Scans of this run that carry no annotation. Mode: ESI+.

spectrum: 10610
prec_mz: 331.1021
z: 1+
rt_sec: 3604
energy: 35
peak_mz: [108.999, 126.866, 168.895, 210.942, 313.179]
i: [0.090, 0.046, 1.000, 0.349, 0.065]

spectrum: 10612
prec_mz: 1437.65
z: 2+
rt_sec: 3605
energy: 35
peak_mz: [1832.603, 1919.745, 1927.820, 1932.751, 1940.123, 1946.445, 1950.020, 1955.610, 1958.590, 1964.515, 1969.254, 1979.895, 1983.659, 1985.676, 1998.864]
i: [0.096, 0.061, 0.072, 0.123, 0.050, 0.108, 0.058, 0.122, 0.034, 0.199, 0.035, 1.000, 0.149, 0.050, 0.147]

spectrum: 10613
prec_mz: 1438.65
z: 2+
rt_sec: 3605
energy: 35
peak_mz: [1171.925, 1382.700, 1743.978, 1764.808, 1842.050, 1855.284, 1871.006, 1884.372, 1916.809, 1942.623, 1954.397, 1957.787, 1958.514, 1967.429, 1971.334, 1980.427, 1986.969, 1996.606]
i: [0.056, 0.126, 0.058, 0.082, 0.657, 0.233, 0.126, 0.213, 0.550, 0.083, 0.142, 0.290, 0.132, 0.214, 0.067, 0.112, 1.000, 0.420]

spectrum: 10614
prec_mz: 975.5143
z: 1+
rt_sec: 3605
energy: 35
peak_mz: [364.765, 421.120, 422.408, 440.099, 457.338, 489.294, 597.105, 614.767, 615.396, 633.021, 634.344, 651.191, 652.109, 729.697, 813.462, 814.174, 888.161, 916.665]
i: [0.209, 0.120, 0.172, 0.169, 0.604, 0.111, 0.355, 0.187, 1.000, 0.558, 0.108, 0.364, 0.149, 0.111, 0.130, 0.124, 0.758, 0.097]

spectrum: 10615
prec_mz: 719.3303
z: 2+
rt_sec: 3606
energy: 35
peak_mz: [425.365, 445.608, 461.258, 601.384, 644.516, 906.126, 1078.800, 1313.648]
i: [0.111, 0.137, 0.321, 0.128, 0.084, 1.000, 0.224, 0.153]

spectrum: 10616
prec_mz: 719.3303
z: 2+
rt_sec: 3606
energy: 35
peak_mz: [401.877, 583.685, 597.464, 643.239, 702.198, 1414.547]
i: [0.243, 1.000, 0.253, 0.824, 0.321, 0.572]

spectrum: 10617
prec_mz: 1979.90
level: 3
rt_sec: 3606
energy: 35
peak_mz: [1810.287, 1869.448, 1899.796, 1925.913, 1934.630, 1939.061, 1940.029, 1945.712, 1948.409, 1951.608, 1954.259, 1970.108, 1971.556, 1973.012, 1975.945]
i: [0.083, 0.061, 0.165, 0.240, 0.080, 0.034, 0.416, 0.058, 0.113, 1.000, 0.119, 0.045, 0.321, 0.154, 0.047]

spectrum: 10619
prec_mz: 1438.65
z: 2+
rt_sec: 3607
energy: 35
peak_mz: [1856.846, 1881.476, 1884.589, 1927.020, 1934.410, 1936.484, 1938.328, 1951.962, 1962.646, 1965.160, 1975.790, 1989.945, 1991.002, 1993.897]
i: [0.056, 0.049, 0.592, 0.044, 0.509, 0.142, 0.134, 0.155, 0.037, 0.301, 0.145, 0.039, 1.000, 0.064]

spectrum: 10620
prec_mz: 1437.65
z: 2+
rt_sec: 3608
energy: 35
peak_mz: [1861.724, 1901.372, 1906.524, 1910.149, 1914.354, 1937.133, 1939.390, 1960.857, 1966.095, 1971.998, 1975.024, 1977.367, 1982.546, 1983.686, 1985.393, 1991.770, 1994.467, 1995.493]
i: [0.120, 0.698, 0.309, 0.544, 0.206, 0.180, 0.354, 0.913, 0.714, 0.190, 0.117, 0.139, 1.000, 0.091, 0.411, 0.686, 0.105, 0.282]

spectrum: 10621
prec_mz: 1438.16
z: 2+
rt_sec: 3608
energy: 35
peak_mz: [1829.491, 1851.954, 1861.510, 1870.301, 1889.913, 1891.982, 1893.175, 1896.279, 1908.991, 1911.207, 1919.480, 1934.658, 1944.893, 1946.589, 1955.922, 1966.647, 1969.037, 1982.674]
i: [0.039, 0.044, 0.036, 0.496, 0.096, 0.039, 0.108, 0.135, 0.061, 0.075, 0.083, 1.000, 0.287, 0.183, 0.031, 0.062, 0.155, 0.135]

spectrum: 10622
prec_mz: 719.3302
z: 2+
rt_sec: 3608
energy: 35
peak_mz: [249.900, 374.456, 521.273, 600.857, 683.381]
i: [0.464, 0.352, 0.816, 0.908, 1.000]

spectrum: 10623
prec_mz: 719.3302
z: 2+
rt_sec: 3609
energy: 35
peak_mz: [231.272, 299.038, 376.839, 479.331, 525.693, 548.311, 596.466, 639.392, 687.428, 712.104]
i: [0.205, 0.336, 0.209, 0.183, 0.222, 0.134, 0.950, 1.000, 0.117, 0.159]

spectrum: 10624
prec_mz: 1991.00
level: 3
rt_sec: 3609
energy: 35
peak_mz: [1858.959, 1886.267, 1890.628, 1895.226, 1902.963, 1906.006, 1913.310, 1919.743, 1928.884, 1933.210, 1934.589, 1938.477, 1940.491, 1945.538, 1955.855, 1980.941, 1981.994, 1988.626]
i: [0.365, 0.114, 0.091, 0.511, 0.559, 0.494, 1.000, 0.269, 0.622, 0.134, 0.277, 0.302, 0.094, 0.155, 0.422, 0.322, 0.714, 0.212]

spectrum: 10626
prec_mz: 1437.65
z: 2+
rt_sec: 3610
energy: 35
peak_mz: [1859.800, 1884.245, 1887.220, 1895.363, 1896.783, 1898.196, 1926.291, 1935.963, 1942.228, 1944.121, 1953.415, 1955.991, 1960.958, 1966.086, 1967.358, 1974.528, 1978.734, 1984.210]
i: [0.085, 0.095, 0.077, 0.081, 0.058, 0.122, 0.107, 0.398, 0.182, 0.202, 0.069, 0.135, 0.079, 0.058, 0.212, 0.123, 1.000, 0.124]

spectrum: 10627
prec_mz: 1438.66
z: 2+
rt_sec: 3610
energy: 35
peak_mz: [1860.265, 1864.570, 1900.968, 1913.338, 1921.526, 1929.182, 1941.713, 1946.212, 1958.339, 1959.719, 1962.370, 1963.034, 1977.627, 1981.939, 1982.785, 1991.883, 1996.470, 1997.152]
i: [0.176, 0.641, 0.102, 0.404, 1.000, 0.112, 0.343, 0.229, 0.203, 0.101, 0.154, 0.702, 0.198, 0.190, 0.176, 0.413, 0.812, 0.129]

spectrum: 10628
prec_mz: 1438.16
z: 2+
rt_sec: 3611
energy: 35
peak_mz: [1815.436, 1820.219, 1836.843, 1881.268, 1890.688, 1900.266, 1905.206, 1915.428, 1930.976, 1941.716, 1955.243, 1971.485, 1973.272, 1979.581, 1984.920, 1988.381, 1993.181, 1996.612]
i: [0.072, 0.041, 0.725, 0.054, 0.038, 0.480, 0.088, 0.080, 0.138, 0.125, 1.000, 0.154, 0.039, 0.507, 0.093, 0.252, 0.695, 0.074]

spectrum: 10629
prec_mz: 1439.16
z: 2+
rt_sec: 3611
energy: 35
peak_mz: [1857.705, 1893.776, 1906.225, 1942.560, 1960.587, 1969.825, 1971.353, 1986.858, 1995.610, 1999.517]
i: [0.060, 0.039, 0.030, 0.066, 0.080, 0.090, 0.963, 0.083, 0.082, 1.000]

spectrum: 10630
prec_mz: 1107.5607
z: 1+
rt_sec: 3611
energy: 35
peak_mz: [479.301, 507.320, 933.505, 1034.924]
i: [0.100, 0.138, 1.000, 0.567]

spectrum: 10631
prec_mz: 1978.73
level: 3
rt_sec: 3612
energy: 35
peak_mz: [1802.335, 1861.199, 1871.628, 1892.349, 1893.175, 1897.940, 1899.057, 1906.856, 1910.515, 1938.777, 1944.971, 1952.220, 1957.235, 1963.657, 1964.474, 1965.697, 1970.555, 1973.738]
i: [0.115, 0.635, 0.111, 0.604, 0.204, 0.312, 0.305, 0.459, 0.115, 0.875, 0.500, 0.484, 0.117, 1.000, 0.121, 0.535, 0.147, 0.200]

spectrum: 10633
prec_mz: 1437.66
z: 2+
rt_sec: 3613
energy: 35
peak_mz: [1832.591, 1847.168, 1858.748, 1869.809, 1912.816, 1918.145, 1921.075, 1933.285, 1938.402, 1939.438, 1941.643, 1951.864, 1967.206, 1970.081, 1978.577, 1984.354, 1993.345, 1994.125]
i: [0.123, 0.064, 0.077, 0.220, 0.249, 0.499, 0.253, 0.208, 0.871, 0.094, 0.616, 0.174, 0.082, 0.075, 0.193, 0.432, 0.103, 1.000]

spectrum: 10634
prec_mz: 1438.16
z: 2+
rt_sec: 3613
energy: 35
peak_mz: [1877.473, 1885.113, 1887.259, 1912.801, 1916.782, 1926.834, 1928.543, 1947.371, 1952.591, 1954.448, 1958.925, 1971.215, 1982.920, 1988.978, 1990.958, 1996.629, 1997.792, 1998.458]
i: [0.071, 0.109, 0.376, 0.779, 0.064, 0.295, 0.080, 0.096, 0.070, 0.182, 0.319, 0.449, 1.000, 0.193, 0.193, 0.104, 0.104, 0.877]

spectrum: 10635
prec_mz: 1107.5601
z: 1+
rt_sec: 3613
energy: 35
peak_mz: [524.446, 893.373, 970.217, 1035.024]
i: [0.723, 0.580, 0.578, 1.000]

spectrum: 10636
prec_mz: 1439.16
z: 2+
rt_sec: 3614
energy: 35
peak_mz: [1906.938, 1917.875, 1924.214, 1941.619, 1945.669, 1959.786, 1968.660, 1980.849, 1985.062, 1986.068, 1995.184]
i: [0.164, 0.035, 1.000, 0.093, 0.060, 0.205, 0.047, 0.036, 0.071, 0.036, 0.034]

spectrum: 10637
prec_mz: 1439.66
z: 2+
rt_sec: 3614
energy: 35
peak_mz: [1179.978, 1593.264, 1905.510, 1913.040, 1914.191, 1928.125, 1939.838, 1949.672, 1954.591, 1962.531, 1972.920, 1978.549, 1985.657, 1986.429, 1989.062, 1989.696, 1991.969, 1993.087]
i: [0.041, 0.059, 0.065, 0.153, 0.365, 0.044, 0.077, 0.076, 0.157, 0.058, 0.070, 1.000, 0.241, 0.285, 0.031, 0.040, 0.707, 0.044]

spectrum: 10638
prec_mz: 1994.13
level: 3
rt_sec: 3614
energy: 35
peak_mz: [1810.640, 1820.428, 1867.712, 1896.182, 1902.759, 1916.322, 1918.302, 1927.677, 1936.788, 1940.368, 1951.771, 1965.961, 1978.263, 1981.466, 1983.066, 1989.609, 1990.522, 1992.132]
i: [0.133, 0.131, 0.246, 0.110, 0.199, 0.092, 0.099, 1.000, 0.228, 0.132, 0.119, 0.229, 0.073, 0.166, 0.102, 0.434, 0.097, 0.217]

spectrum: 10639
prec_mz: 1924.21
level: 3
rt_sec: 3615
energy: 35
peak_mz: [1760.199, 1766.263, 1805.769, 1825.419, 1826.138, 1852.671, 1857.172, 1861.517, 1868.191, 1880.108, 1883.430, 1890.088, 1893.779, 1900.854, 1901.978, 1912.557, 1916.372, 1917.467]
i: [0.094, 0.151, 0.307, 0.058, 0.375, 0.050, 0.094, 0.054, 0.149, 0.251, 0.328, 0.049, 1.000, 0.771, 0.264, 0.082, 0.426, 0.294]

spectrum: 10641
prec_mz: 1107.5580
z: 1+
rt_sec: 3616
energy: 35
peak_mz: [947.137, 982.086, 1034.670]
i: [0.238, 0.827, 1.000]

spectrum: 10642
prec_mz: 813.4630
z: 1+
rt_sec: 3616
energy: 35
peak_mz: [316.986, 381.317, 421.375, 437.421, 438.757, 439.400, 457.385, 497.290, 579.630, 595.252, 597.151, 597.785, 613.054, 614.537, 615.354, 633.052, 635.928, 639.605]
i: [0.056, 0.083, 0.389, 0.173, 0.109, 0.346, 1.000, 0.094, 0.178, 0.091, 0.250, 0.098, 0.069, 0.164, 0.798, 0.395, 0.069, 0.163]

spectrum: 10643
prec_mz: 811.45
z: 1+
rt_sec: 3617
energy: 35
peak_mz: [275.147, 379.253, 419.117, 437.387, 455.277, 472.549, 535.748, 595.258, 612.810, 613.420, 631.028, 631.705]
i: [0.031, 0.054, 0.160, 0.627, 0.537, 0.051, 0.032, 0.533, 0.125, 1.000, 0.273, 0.048]

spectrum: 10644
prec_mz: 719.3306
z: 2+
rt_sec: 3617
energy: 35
peak_mz: [396.226, 558.941, 573.633, 577.365, 626.467, 665.663, 682.696, 688.096, 702.323, 877.440, 902.613]
i: [0.212, 0.615, 0.516, 0.316, 0.148, 0.219, 0.298, 0.727, 0.214, 0.388, 1.000]

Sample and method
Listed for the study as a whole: food metagenome, blank sample
MS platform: LTQ-FT (Thermo Fisher Scientific)
Sample: food: Tofu; organism: food metagenome
Study: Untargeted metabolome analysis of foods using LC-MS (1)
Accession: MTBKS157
